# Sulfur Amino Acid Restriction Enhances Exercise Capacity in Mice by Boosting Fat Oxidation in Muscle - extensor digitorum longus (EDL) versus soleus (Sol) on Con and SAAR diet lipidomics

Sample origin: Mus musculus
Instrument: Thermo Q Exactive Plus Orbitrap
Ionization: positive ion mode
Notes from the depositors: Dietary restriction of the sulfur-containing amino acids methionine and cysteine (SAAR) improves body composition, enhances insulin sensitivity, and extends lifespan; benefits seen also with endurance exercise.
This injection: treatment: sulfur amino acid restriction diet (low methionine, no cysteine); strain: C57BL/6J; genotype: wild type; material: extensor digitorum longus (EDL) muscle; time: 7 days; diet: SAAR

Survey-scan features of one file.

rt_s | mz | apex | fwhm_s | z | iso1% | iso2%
1020 | 360.207 | 6.3e4 | 8 | - | - | -
1020 | 766.655 | 5.9e4 | 10 | - | - | -
1020 | 520.436 | 5.5e4 | 11 | - | - | -
1021 | 874.785 | 6.2e4 | 11 | - | - | -
1022 | 761.677 | 1.4e5 | 100 | - | - | -
1022 | 704.581 | 7.0e4 | 7 | - | - | -
1022 | 515.424 | 6.5e4 | 10 | - | - | -
1024 | 471.214 | 1.1e5 | 204 | - | - | -
1024 | 272.185 | 6.6e4 | 21 | - | - | -
1024 | 432.295 | 6.3e4 | 8 | - | - | -
1025 | 640.587 | 3.0e5 | 14 | - | - | -
1025 | 600.480 | 8.1e4 | 23 | - | - | -
1025 | 378.212 | 6.4e4 | 8 | - | - | -
1027 | 876.729 | 1.1e5 | 16 | 1 | 70 | -
1027 | 731.657 | 6.7e4 | 28 | - | - | -
1027 | 589.948 | 5.8e4 | 18 | - | - | -
1027 | 646.379 | 5.0e4 | 11 | - | - | -
1028 | 792.671 | 8.7e4 | 13 | - | - | -
1028 | 934.880 | 8.5e4 | 6 | - | - | -
1028 | 424.217 | 6.3e4 | 10 | - | - | -
1028 | 693.566 | 5.9e4 | 14 | - | - | -
1029 | 675.677 | 9.6e4 | 144 | - | - | -
1031 | 702.212 | 7.6e4 | 82 | - | - | -
1031 | 508.457 | 6.6e4 | 13 | - | - | -
1031 | 450.357 | 6.5e4 | 38 | - | - | -
1032 | 765.762 | 5.6e4 | 11 | - | - | -
1034 | 995.911 | 2.1e5 | 16 | 1 | 78 | -
1034 | 641.598 | 1.3e5 | 147 | - | - | -
1034 | 774.355 | 1.1e5 | 7 | - | - | -
1034 | 795.473 | 1.0e5 | 11 | - | - | -
1034 | 823.506 | 1.0e5 | 10 | - | - | -
1034 | 754.089 | 8.1e4 | 6 | - | - | -
1034 | 252.167 | 6.9e4 | 18 | - | - | -
1034 | 283.282 | 6.6e4 | 21 | - | - | -
1035 | 636.629 | 1.7e5 | 10 | - | - | -
1035 | 621.629 | 1.5e5 | 14 | 1 | 40 | -
1035 | 639.582 | 1.0e5 | 145 | - | - | -
1036 | 902.745 | 1.9e5 | 16 | 1 | 75 | -
1036 | 453.224 | 8.5e4 | 78 | - | - | -
1036 | 715.663 | 7.7e4 | 101 | - | - | -
1036 | 490.337 | 6.3e4 | 30 | - | - | -
1036 | 664.670 | 6.3e4 | 13 | - | - | -
1038 | 609.592 | 6.5e4 | 17 | - | - | -
1038 | 448.290 | 6.0e4 | 20 | - | - | -
1039 | 790.589 | 7.3e4 | 49 | - | - | -
1039 | 322.318 | 6.7e4 | 40 | - | - | -
1039 | 739.595 | 5.6e4 | 6 | - | - | -
1041 | 965.864 | 6.2e4 | 8 | - | - | -
1042 | 905.908 | 8.0e4 | 66 | - | - | -
1042 | 648.523 | 7.5e4 | 17 | - | - | -
1042 | 334.186 | 6.8e4 | 51 | - | - | -
1042 | 462.306 | 6.4e4 | 17 | - | - | -
1044 | 722.505 | 7.7e4 | 21 | - | - | -
1044 | 437.446 | 7.2e4 | 30 | - | - | -
1044 | 675.554 | 6.7e4 | 8 | - | - | -
1044 | 448.350 | 6.6e4 | 7 | - | - | -
1044 | 595.941 | 6.1e4 | 7 | - | - | -
1044 | 708.028 | 5.3e4 | 11 | - | - | -
1045 | 697.538 | 1.1e5 | 16 | - | - | -
1045 | 712.679 | 1.1e5 | 8 | - | - | -
1045 | 584.473 | 6.9e4 | 23 | - | - | -
1045 | 726.708 | 5.8e4 | 7 | - | - | -
1046 | 706.597 | 2.9e5 | 11 | - | - | -
1046 | 752.538 | 6.0e4 | 11 | - | - | -
1048 | 928.760 | 1.9e5 | 14 | 1 | 73 | -
1048 | 774.540 | 7.9e4 | 27 | - | - | -
1048 | 904.693 | 6.1e4 | 25 | - | - | -
1049 | 878.744 | 2.6e5 | 13 | 1 | 54 | -
1049 | 739.575 | 1.0e5 | 49 | - | - | -
1049 | 555.889 | 5.9e4 | 14 | - | - | -
1049 | 646.379 | 5.9e4 | 16 | - | - | -
1051 | 767.443 | 3.2e5 | 13 | 1 | 35 | -
1051 | 448.290 | 6.4e4 | 17 | - | - | -
1052 | 650.645 | 2.7e5 | 11 | 1 | 51 | -
1052 | 632.634 | 9.7e4 | 7 | - | - | -
1052 | 556.530 | 8.9e4 | 14 | - | - | -
1052 | 289.293 | 6.7e4 | 41 | - | - | -
1052 | 552.484 | 6.0e4 | 13 | - | - | -
1053 | 766.535 | 1.6e5 | 11 | 1 | 57 | -
1053 | 778.535 | 1.3e5 | 10 | - | - | -
1053 | 357.147 | 7.6e4 | 21 | - | - | -
1053 | 709.581 | 5.8e4 | 16 | - | - | -
1055 | 752.520 | 9.2e4 | 7 | - | - | -
1055 | 924.859 | 8.8e4 | 7 | - | - | -
1055 | 732.614 | 7.3e4 | 7 | - | - | -
1055 | 589.948 | 6.4e4 | 23 | - | - | -
1055 | 520.436 | 6.0e4 | 23 | - | - | -
1055 | 476.285 | 5.0e4 | 11 | - | - | -
1056 | 607.566 | 2.6e5 | 13 | 1 | 41 | -
1056 | 647.558 | 1.1e5 | 10 | - | - | -
1056 | 726.660 | 8.9e4 | 7 | - | - | -
1056 | 734.811 | 8.3e4 | 37 | - | - | -
1056 | 380.337 | 5.8e4 | 13 | - | - | -
1056 | 534.452 | 5.4e4 | 23 | - | - | -
1058 | 795.708 | 6.4e4 | 66 | - | - | -
1059 | 600.468 | 6.9e4 | 21 | - | - | -
1059 | 528.411 | 6.0e4 | 35 | - | - | -
1059 | 424.218 | 5.8e4 | 27 | - | - | -
1059 | 386.341 | 5.4e4 | 10 | - | - | -
1060 | 904.905 | 1.6e5 | 55 | - | - | -
